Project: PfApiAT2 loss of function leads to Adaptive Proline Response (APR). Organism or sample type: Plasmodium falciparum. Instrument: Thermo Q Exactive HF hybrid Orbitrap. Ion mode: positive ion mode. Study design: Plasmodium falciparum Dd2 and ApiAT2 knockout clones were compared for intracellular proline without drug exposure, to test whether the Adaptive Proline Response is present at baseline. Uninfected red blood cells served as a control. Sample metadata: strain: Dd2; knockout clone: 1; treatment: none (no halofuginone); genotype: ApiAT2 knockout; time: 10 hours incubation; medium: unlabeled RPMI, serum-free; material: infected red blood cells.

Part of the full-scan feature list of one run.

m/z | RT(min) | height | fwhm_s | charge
186.214 | 10.59 | 6.7e5 | 11 | -
146.980 | 10.59 | 5.1e5 | 19 | -
187.218 | 10.60 | 2.5e5 | 3 | -
125.986 | 10.60 | 1.3e6 | 2 | -
296.065 | 10.60 | 2.3e5 | 3 | -
104.107 | 10.61 | 1.1e6 | 3 | 1
147.076 | 10.61 | 4.3e5 | 16 | -
72.081 | 10.62 | 4.4e5 | 2 | -
260.114 | 10.63 | 2.7e5 | 5 | -
187.219 | 10.64 | 2.9e5 | 2 | 1
72.081 | 10.65 | 7.9e5 | 2 | -
118.086 | 10.66 | 1.7e6 | 17 | -
124.087 | 10.66 | 7.3e5 | 10 | -
247.212 | 10.66 | 7.2e5 | 4 | 1
131.163 | 10.66 | 6.7e5 | 3 | 1
214.098 | 10.66 | 3.3e5 | 86 | -
186.214 | 10.68 | 5.2e5 | 4 | -
148.171 | 10.68 | 2.3e5 | 2 | -
214.079 | 10.70 | 3.8e5 | 26 | -
186.213 | 10.71 | 6.8e5 | 18 | -
187.218 | 10.71 | 3.1e5 | 5 | -
75.092 | 10.74 | 8.0e5 | 3 | -
216.096 | 10.75 | 2.5e5 | 29 | -
187.218 | 10.75 | 3.5e5 | 4 | -
168.147 | 10.76 | 7.5e5 | 14 | -
203.223 | 10.76 | 7.5e5 | 11 | -
186.214 | 10.76 | 6.2e5 | 2 | -
347.228 | 10.77 | 2.0e5 | 4 | -
146.367 | 10.77 | 2.0e5 | 16 | -
130.136 | 10.77 | 2.3e5 | 12 | -
118.065 | 10.78 | 8.7e5 | 50 | -
130.142 | 10.79 | 1.5e6 | 4 | -
84.960 | 10.80 | 5.5e5 | 18 | -
73.084 | 10.80 | 2.3e5 | 15 | -
84.081 | 10.80 | 3.2e5 | 16 | -
619.017 | 10.80 | 2.0e5 | 3 | 3
148.165 | 10.81 | 2.3e5 | 9 | -
230.117 | 10.82 | 2.1e5 | 8 | -
160.181 | 10.83 | 9.7e5 | 9 | 1
75.092 | 10.83 | 9.1e5 | 9 | -
148.171 | 10.83 | 6.0e5 | 17 | -
203.186 | 10.83 | 2.1e5 | 7 | -
113.116 | 10.85 | 4.3e5 | 16 | -
187.219 | 10.85 | 3.3e5 | 5 | -
123.081 | 10.85 | 2.9e5 | 66 | -
208.087 | 10.86 | 3.5e5 | 16 | -
186.213 | 10.90 | 6.9e5 | 11 | -
196.169 | 10.90 | 1.5e6 | 494 | -
124.087 | 10.90 | 6.9e5 | 7 | -
118.123 | 10.91 | 2.3e5 | 13 | -
236.168 | 10.92 | 2.5e5 | 5 | -
187.219 | 10.93 | 3.1e5 | 3 | -
130.142 | 10.93 | 1.1e6 | 2 | -
75.092 | 10.95 | 7.1e5 | 18 | -
146.160 | 10.96 | 1.1e6 | 4 | -
186.230 | 10.96 | 7.3e5 | 26 | -
186.214 | 10.96 | 6.0e5 | 2 | -
212.105 | 10.96 | 4.4e5 | 5 | -
187.219 | 10.96 | 3.4e5 | 6 | -
124.087 | 10.97 | 9.9e5 | 6 | 1
86.096 | 10.97 | 9.5e5 | 1 | -
90.091 | 10.97 | 7.3e5 | 1 | -
83.060 | 10.97 | 6.2e5 | 27 | -
147.076 | 10.97 | 5.3e5 | 2 | -
120.102 | 10.97 | 4.7e5 | 1 | -
102.128 | 10.97 | 4.1e5 | 103 | -
116.071 | 10.97 | 3.4e5 | 7 | -
80.948 | 10.97 | 3.3e5 | 2 | -
230.140 | 10.97 | 3.2e5 | 2 | -
239.106 | 10.97 | 3.2e5 | 1 | -
96.044 | 10.97 | 2.9e5 | 1 | -
173.078 | 10.97 | 2.5e5 | 1 | -
111.055 | 10.97 | 2.5e5 | 1 | -
164.092 | 10.97 | 2.1e5 | 1 | -
132.102 | 10.97 | 2.0e5 | 21 | -
198.089 | 11.01 | 2.0e5 | 4 | -
123.595 | 11.02 | 4.8e5 | 4 | -
214.080 | 11.02 | 3.4e5 | 22 | -
124.087 | 11.06 | 5.8e5 | 3 | -
118.086 | 11.07 | 1.6e6 | 2 | -
84.960 | 11.07 | 5.4e5 | 35 | -
118.087 | 11.08 | 1.4e6 | 2 | -
186.213 | 11.10 | 6.3e5 | 10 | -
124.087 | 11.12 | 5.9e5 | 37 | -
187.218 | 11.12 | 2.7e5 | 4 | -
118.086 | 11.13 | 1.6e6 | 3 | -
187.218 | 11.13 | 2.8e5 | 1 | -
130.142 | 11.14 | 7.4e5 | 34 | -
215.089 | 11.15 | 3.2e5 | 122 | -
216.096 | 11.15 | 2.4e5 | 23 | -
146.159 | 11.17 | 7.5e5 | 9 | -
187.218 | 11.17 | 3.3e5 | 6 | -
86.096 | 11.17 | 2.6e5 | 1 | -
184.064 | 11.18 | 3.7e5 | 2 | -
104.107 | 11.20 | 1.8e6 | 3 | -
186.214 | 11.20 | 5.6e5 | 7 | -
148.171 | 11.21 | 3.2e5 | 20 | -
484.276 | 11.21 | 6.8e5 | 5 | -
186.213 | 11.21 | 5.8e5 | 21 | -
102.091 | 11.21 | 2.0e5 | 25 | -
146.173 | 11.22 | 3.3e5 | 18 | -
184.064 | 11.23 | 8.6e5 | 3 | -
243.645 | 11.24 | 2.9e5 | 7 | -
125.000 | 11.24 | 2.7e5 | 3 | -
146.159 | 11.24 | 6.8e5 | 6 | -
86.096 | 11.25 | 2.5e5 | 3 | -
146.159 | 11.27 | 6.1e5 | 6 | -
184.089 | 11.27 | 2.4e5 | 5 | -
187.218 | 11.27 | 3.1e5 | 3 | -
212.052 | 11.28 | 2.1e5 | 2 | -
216.096 | 11.28 | 2.9e5 | 6 | -
186.077 | 11.29 | 1.4e6 | 6 | -
75.092 | 11.29 | 4.1e5 | 3 | -
203.046 | 11.29 | 2.5e5 | 4 | -
185.070 | 11.30 | 6.3e5 | 6 | -
146.981 | 11.30 | 4.8e5 | 5 | -
572.186 | 11.30 | 2.2e5 | 4 | -
228.037 | 11.31 | 4.8e5 | 14 | -
389.120 | 11.31 | 1.6e6 | 9 | 1
185.070 | 11.31 | 7.7e5 | 8 | -
222.029 | 11.31 | 5.4e5 | 11 | -
186.214 | 11.31 | 5.1e5 | 2 | -
329.230 | 11.31 | 5.0e5 | 8 | 1
146.160 | 11.31 | 4.7e5 | 4 | -
262.050 | 11.31 | 2.5e5 | 12 | -
86.096 | 11.32 | 4.6e5 | 4 | -
268.025 | 11.32 | 2.5e5 | 15 | -
72.081 | 11.32 | 1.7e6 | 1 | -
286.036 | 11.33 | 2.0e5 | 11 | -
118.086 | 11.33 | 1.5e6 | 6 | -
125.000 | 11.33 | 4.6e5 | 9 | -
184.985 | 11.33 | 2.5e5 | 2 | -
146.981 | 11.34 | 4.2e5 | 3 | -
86.096 | 11.36 | 4.0e5 | 3 | -
187.218 | 11.36 | 3.3e5 | 2 | -
184.985 | 11.36 | 2.6e5 | 3 | -
143.959 | 11.36 | 2.1e5 | 2 | -
120.102 | 11.37 | 2.5e5 | 2 | -
140.961 | 11.37 | 2.4e5 | 3 | -
186.077 | 11.38 | 1.5e6 | 9 | -
146.159 | 11.38 | 5.3e5 | 3 | -
146.981 | 11.38 | 2.8e5 | 6 | -
129.102 | 11.38 | 7.4e5 | 7 | -
186.230 | 11.38 | 5.6e5 | 13 | -
146.159 | 11.38 | 5.1e5 | 4 | -
184.060 | 11.38 | 2.5e5 | 4 | -
216.093 | 11.38 | 2.2e5 | 5 | -
184.067 | 11.39 | 1.0e6 | 6 | -
186.214 | 11.39 | 5.5e5 | 4 | -
184.088 | 11.41 | 2.5e5 | 6 | -
187.218 | 11.41 | 3.1e5 | 3 | -
83.060 | 11.42 | 3.6e5 | 4 | -
86.096 | 11.43 | 3.5e5 | 2 | -
186.233 | 11.43 | 2.1e5 | 3 | -
159.030 | 11.45 | 5.7e5 | 435 | -
146.159 | 11.45 | 4.4e5 | 5 | -
214.081 | 11.45 | 3.9e5 | 16 | -
118.086 | 11.46 | 1.7e6 | 8 | -
130.086 | 11.47 | 1.1e6 | 6 | 1
187.218 | 11.47 | 2.9e5 | 3 | -
211.141 | 11.47 | 2.0e5 | 6 | -
144.982 | 11.48 | 7.3e5 | 2 | -
146.159 | 11.48 | 4.6e5 | 4 | -
214.647 | 11.48 | 4.0e5 | 5 | -
161.165 | 11.49 | 5.7e5 | 9 | -
187.218 | 11.49 | 2.9e5 | 5 | -
90.091 | 11.49 | 2.3e5 | 4 | -
146.154 | 11.49 | 2.1e5 | 6 | -
118.087 | 11.50 | 1.2e6 | 2 | -
215.089 | 11.51 | 3.3e5 | 16 | -
112.112 | 11.54 | 1.6e6 | 3 | -
125.986 | 11.54 | 1.5e6 | 8 | 1
186.230 | 11.54 | 6.2e5 | 20 | -
146.159 | 11.54 | 4.6e5 | 5 | -
146.159 | 11.57 | 4.8e5 | 7 | -
146.154 | 11.59 | 2.5e5 | 2 | -
184.082 | 11.59 | 3.4e5 | 6 | -
186.213 | 11.61 | 5.6e5 | 9 | -
187.218 | 11.61 | 3.1e5 | 3 | 1
146.160 | 11.63 | 4.4e5 | 2 | -
184.067 | 11.63 | 2.9e5 | 5 | -
117.102 | 11.63 | 2.2e5 | 5 | -
252.162 | 11.63 | 8.1e5 | 5 | 2
84.960 | 11.64 | 5.1e5 | 28 | -
187.218 | 11.64 | 3.2e5 | 4 | -
86.096 | 11.64 | 2.9e5 | 2 | -
146.159 | 11.65 | 5.0e5 | 5 | -
180.131 | 11.67 | 3.3e5 | 5 | 2
77.038 | 11.67 | 2.0e5 | 6 | -
335.046 | 11.67 | 2.6e5 | 19 | -
336.046 | 11.68 | 2.3e5 | 15 | -
89.060 | 11.68 | 2.6e5 | 151 | -
179.627 | 11.69 | 2.2e5 | 6 | -
334.044 | 11.70 | 2.6e5 | 12 | -
72.081 | 11.70 | 1.7e6 | 5 | -
186.213 | 11.70 | 5.6e5 | 7 | -
146.159 | 11.71 | 4.5e5 | 5 | -
118.123 | 11.71 | 2.1e5 | 37 | -
186.213 | 11.73 | 5.7e5 | 9 | -
118.086 | 11.73 | 1.6e6 | 4 | -
489.114 | 11.73 | 8.0e5 | 7 | -
187.218 | 11.73 | 2.9e5 | 6 | -
124.087 | 11.73 | 5.4e5 | 3 | -
75.092 | 11.74 | 2.6e5 | 2 | -
216.095 | 11.74 | 2.3e5 | 19 | -
72.081 | 11.76 | 1.6e6 | 1 | -
186.230 | 11.76 | 5.8e5 | 9 | -
112.112 | 11.77 | 1.5e6 | 6 | -
124.087 | 11.77 | 5.4e5 | 3 | 1
118.086 | 11.79 | 1.6e6 | 3 | -
163.133 | 11.79 | 1.7e6 | 7 | -
124.087 | 11.81 | 5.2e5 | 5 | -
72.081 | 11.85 | 1.5e6 | 6 | -
104.107 | 11.85 | 8.0e5 | 2 | 1
146.154 | 11.85 | 2.2e5 | 5 | -
186.213 | 11.85 | 6.6e5 | 6 | -
118.065 | 11.86 | 8.0e5 | 27 | -
186.214 | 11.86 | 5.3e5 | 3 | -
146.160 | 11.86 | 3.6e5 | 4 | -
422.128 | 11.86 | 2.7e5 | 26 | -
130.142 | 11.88 | 4.7e5 | 49 | -
75.092 | 11.88 | 3.0e5 | 31 | -
124.087 | 11.89 | 4.1e5 | 1 | -
118.086 | 11.91 | 1.4e6 | 2 | -
118.065 | 11.91 | 6.9e5 | 2 | -
187.218 | 11.91 | 2.9e5 | 9 | -
72.081 | 11.92 | 1.4e6 | 2 | -
112.112 | 11.92 | 1.3e6 | 9 | -
72.081 | 11.94 | 1.3e6 | 1 | -
186.214 | 11.94 | 6.7e5 | 3 | -
146.154 | 11.94 | 2.0e5 | 2 | -
146.160 | 11.94 | 4.2e5 | 3 | -
125.986 | 11.95 | 1.3e6 | 8 | 1
186.213 | 11.95 | 6.1e5 | 6 | -
146.159 | 11.95 | 4.4e5 | 12 | -
118.087 | 11.96 | 1.3e6 | 2 | -
163.133 | 11.96 | 1.7e6 | 10 | -
118.065 | 11.97 | 7.0e5 | 4 | -
186.213 | 11.98 | 6.1e5 | 4 | -
214.079 | 11.99 | 4.3e5 | 152 | -
187.218 | 11.99 | 2.9e5 | 3 | -
118.065 | 12.02 | 7.7e5 | 3 | -
72.081 | 12.02 | 1.4e6 | 4 | -
118.086 | 12.03 | 1.6e6 | 9 | -
112.112 | 12.03 | 1.2e6 | 4 | -
112.051 | 12.03 | 2.2e5 | 6 | -
125.986 | 12.04 | 1.4e6 | 2 | -
144.982 | 12.04 | 7.9e5 | 28 | -
186.213 | 12.04 | 7.0e5 | 13 | -
186.214 | 12.04 | 6.4e5 | 5 | -
104.107 | 12.04 | 6.1e5 | 3 | -
124.087 | 12.04 | 5.8e5 | 11 | -
199.188 | 12.04 | 4.0e5 | 246 | -
187.218 | 12.04 | 2.9e5 | 4 | -
473.119 | 12.07 | 6.7e5 | 7 | -
146.159 | 12.07 | 3.8e5 | 10 | -
90.091 | 12.08 | 2.2e5 | 33 | -
187.218 | 12.08 | 3.1e5 | 1 | -
146.154 | 12.08 | 2.7e5 | 2 | -
72.081 | 12.12 | 1.2e6 | 2 | -
112.112 | 12.12 | 1.1e6 | 3 | 1
118.087 | 12.12 | 1.5e6 | 2 | -
144.982 | 12.12 | 8.4e5 | 7 | 1
124.087 | 12.12 | 4.8e5 | 5 | -
112.112 | 12.13 | 1.1e6 | 1 | -
187.218 | 12.13 | 3.0e5 | 3 | -
104.107 | 12.14 | 1.6e6 | 3 | 1
72.081 | 12.15 | 1.2e6 | 1 | -
112.112 | 12.16 | 1.2e6 | 6 | -
118.086 | 12.17 | 1.5e6 | 5 | -
124.087 | 12.18 | 4.0e5 | 3 | -
146.159 | 12.19 | 3.7e5 | 6 | -
131.163 | 12.20 | 5.8e5 | 2 | -
72.081 | 12.20 | 1.3e6 | 2 | -
125.986 | 12.23 | 1.3e6 | 11 | -
146.159 | 12.24 | 3.5e5 | 14 | -
86.097 | 12.25 | 2.2e5 | 1 | -
144.982 | 12.25 | 1.0e6 | 11 | -
118.065 | 12.26 | 7.5e5 | 15 | -
124.087 | 12.26 | 4.5e5 | 8 | -
187.218 | 12.26 | 3.1e5 | 4 | -
112.112 | 12.26 | 1.0e6 | 2 | -
216.095 | 12.27 | 2.3e5 | 16 | -
186.214 | 12.28 | 5.7e5 | 5 | -
187.218 | 12.28 | 2.9e5 | 2 | -
112.112 | 12.30 | 1.0e6 | 2 | -
163.133 | 12.30 | 1.8e6 | 19 | -
125.986 | 12.30 | 1.1e6 | 6 | -
187.218 | 12.30 | 2.8e5 | 1 | -
72.081 | 12.31 | 1.2e6 | 2 | -
208.087 | 12.31 | 2.3e5 | 58 | -
146.154 | 12.32 | 2.2e5 | 5 | -
187.218 | 12.33 | 2.8e5 | 1 | -
72.081 | 12.34 | 1.2e6 | 3 | -
186.213 | 12.34 | 6.3e5 | 6 | -
186.213 | 12.34 | 6.1e5 | 13 | -
146.159 | 12.34 | 3.2e5 | 7 | -
187.218 | 12.34 | 2.9e5 | 3 | -
131.118 | 12.35 | 2.5e5 | 10 | -
118.086 | 12.36 | 1.5e6 | 4 | -
124.087 | 12.36 | 5.1e5 | 8 | -
86.097 | 12.36 | 2.6e5 | 1 | -
104.107 | 12.37 | 1.1e6 | 1 | 1
118.087 | 12.37 | 1.5e6 | 2 | -
112.112 | 12.37 | 1.0e6 | 6 | -
125.986 | 12.37 | 9.5e5 | 1 | -
72.081 | 12.38 | 1.0e6 | 1 | -
125.986 | 12.40 | 1.1e6 | 9 | -
203.219 | 12.40 | 2.7e5 | 35 | -
72.081 | 12.41 | 1.1e6 | 2 | -
72.081 | 12.43 | 1.2e6 | 2 | -
112.112 | 12.43 | 1.1e6 | 2 | -
186.214 | 12.45 | 5.9e5 | 5 | -
187.218 | 12.45 | 2.8e5 | 5 | -
72.081 | 12.47 | 1.2e6 | 3 | -
118.086 | 12.48 | 1.5e6 | 3 | -
141.958 | 12.50 | 7.1e5 | 105 | -
186.213 | 12.50 | 6.1e5 | 9 | -
72.081 | 12.51 | 1.2e6 | 2 | -
216.096 | 12.51 | 2.5e5 | 5 | 1
151.096 | 12.51 | 2.4e5 | 87 | -
187.218 | 12.53 | 3.0e5 | 6 | -
118.086 | 12.54 | 1.4e6 | 1 | -
72.081 | 12.54 | 1.1e6 | 2 | -
104.107 | 12.55 | 6.4e5 | 3 | -
146.171 | 12.55 | 3.3e5 | 31 | -
118.123 | 12.55 | 2.2e5 | 46 | -
146.154 | 12.56 | 2.4e5 | 13 | -
125.986 | 12.57 | 1.1e6 | 5 | -
112.112 | 12.57 | 9.9e5 | 4 | -
124.087 | 12.58 | 4.4e5 | 6 | 1
72.081 | 12.61 | 1.1e6 | 7 | -
104.107 | 12.61 | 5.0e5 | 1 | -
75.092 | 12.62 | 2.0e5 | 55 | -
144.982 | 12.62 | 8.4e5 | 4 | -
141.958 | 12.63 | 7.4e5 | 15 | -
186.213 | 12.63 | 6.3e5 | 9 | -
84.960 | 12.63 | 5.0e5 | 47 | -
187.218 | 12.63 | 2.9e5 | 5 | -
124.087 | 12.65 | 3.7e5 | 1 | 1
144.982 | 12.65 | 1.2e6 | 1 | -
118.087 | 12.67 | 1.5e6 | 2 | -
146.980 | 12.67 | 5.6e5 | 7 | -
83.060 | 12.67 | 4.7e5 | 85 | -
187.218 | 12.67 | 2.9e5 | 3 | -
121.966 | 12.67 | 2.3e5 | 7 | -
184.986 | 12.67 | 2.3e5 | 4 | -
86.097 | 12.67 | 2.0e5 | 2 | -
120.102 | 12.67 | 2.0e5 | 2 | -
118.086 | 12.67 | 1.7e6 | 2 | -
118.065 | 12.68 | 7.5e5 | 24 | -
125.986 | 12.69 | 1.2e6 | 13 | -
112.112 | 12.69 | 9.5e5 | 5 | -
186.213 | 12.70 | 6.5e5 | 11 | -
72.081 | 12.71 | 1.1e6 | 3 | -
124.087 | 12.71 | 4.9e5 | 5 | -
146.154 | 12.73 | 2.1e5 | 2 | -
146.160 | 12.75 | 2.7e5 | 2 | -
146.160 | 12.75 | 2.7e5 | 15 | -
72.081 | 12.76 | 1.0e6 | 2 | -
141.958 | 12.76 | 7.3e5 | 3 | -
187.218 | 12.76 | 3.1e5 | 3 | -
146.154 | 12.76 | 2.2e5 | 2 | -
84.960 | 12.77 | 4.1e5 | 3 | -
104.107 | 12.78 | 7.3e5 | 1 | -
72.081 | 12.79 | 9.2e5 | 2 | -
684.479 | 12.79 | 2.0e5 | 2 | -
760.422 | 12.79 | 3.3e5 | 2 | -
146.159 | 12.79 | 2.6e5 | 4 | -
118.086 | 12.80 | 1.3e6 | 1 | -
187.218 | 12.81 | 2.9e5 | 6 | -
72.081 | 12.82 | 8.9e5 | 1 | -
760.310 | 12.82 | 2.7e5 | 2 | 3
186.214 | 12.82 | 6.1e5 | 12 | -
118.086 | 12.83 | 1.4e6 | 1 | -
684.380 | 12.83 | 2.3e5 | 2 | -
140.961 | 12.83 | 2.3e5 | 2 | -
146.160 | 12.83 | 2.5e5 | 5 | -
146.173 | 12.83 | 2.2e5 | 2 | -
124.087 | 12.84 | 3.7e5 | 1 | -
146.154 | 12.85 | 2.5e5 | 5 | -
118.086 | 12.87 | 1.4e6 | 5 | -
112.112 | 12.87 | 7.9e5 | 4 | -
72.081 | 12.89 | 1.1e6 | 5 | -
146.171 | 12.89 | 2.8e5 | 33 | -
215.089 | 12.90 | 3.2e5 | 31 | -
146.154 | 12.90 | 2.5e5 | 3 | -
125.986 | 12.91 | 1.3e6 | 10 | -
141.958 | 12.91 | 9.7e5 | 19 | -
112.112 | 12.91 | 9.3e5 | 4 | -
144.982 | 12.91 | 8.7e5 | 3 | -
217.107 | 12.91 | 7.6e5 | 382 | -
186.213 | 12.91 | 7.4e5 | 12 | -
114.092 | 12.91 | 5.1e5 | 327 | -
84.960 | 12.91 | 5.1e5 | 17 | -
146.159 | 12.91 | 3.2e5 | 13 | -
187.218 | 12.91 | 3.0e5 | 4 | -
104.107 | 12.91 | 8.1e5 | 2 | 1
124.087 | 12.92 | 4.5e5 | 2 | -
146.154 | 12.92 | 2.0e5 | 2 | -
